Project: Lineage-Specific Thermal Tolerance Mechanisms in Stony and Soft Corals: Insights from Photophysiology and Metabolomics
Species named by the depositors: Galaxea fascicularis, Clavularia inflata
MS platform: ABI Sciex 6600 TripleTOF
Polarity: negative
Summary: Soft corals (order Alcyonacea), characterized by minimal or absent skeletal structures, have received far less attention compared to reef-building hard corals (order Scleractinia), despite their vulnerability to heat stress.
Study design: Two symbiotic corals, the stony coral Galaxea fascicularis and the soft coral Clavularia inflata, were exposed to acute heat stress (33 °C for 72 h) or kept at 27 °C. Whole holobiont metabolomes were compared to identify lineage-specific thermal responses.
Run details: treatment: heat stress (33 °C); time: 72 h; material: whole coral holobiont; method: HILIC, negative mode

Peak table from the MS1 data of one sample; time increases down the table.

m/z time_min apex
772.200 2.74 3.9e4
309.132 2.74 6.7e3
754.189 2.74 4.1e3
796.244 2.74 3.4e3
403.055 2.74 2.7e3
393.224 2.74 2.6e3
649.203 2.76 4.1e4
405.119 2.76 2.2e4
613.231 2.76 1.6e4
407.117 2.76 1.5e4
653.200 2.76 1.2e4
983.509 2.76 1.1e4
244.096 2.76 8.4e3
786.178 2.76 6.8e3
467.248 2.76 5.3e3
553.516 2.76 4.5e3
484.134 2.76 4.3e3
1149.600 2.76 3.5e3
387.085 2.76 3.4e3
655.476 2.76 2.6e3
589.358 2.77 1.4e4
553.265 2.77 1.3e4
607.369 2.77 1.3e4
303.137 2.77 1.2e4
454.078 2.77 1.1e4
452.081 2.77 1.1e4
433.181 2.77 5.4e3
366.129 2.77 5.1e3
469.157 2.77 4.7e3
692.127 2.77 4.2e3
468.063 2.77 2.9e3
647.137 2.78 4.3e4
646.144 2.78 4.2e4
129.892 2.78 1.1e4
530.143 2.78 7.4e3
605.353 2.78 4.5e3
323.081 2.79 2.2e4
198.034 2.79 2.1e4
702.455 2.79 1.9e4
736.367 2.79 5.4e3
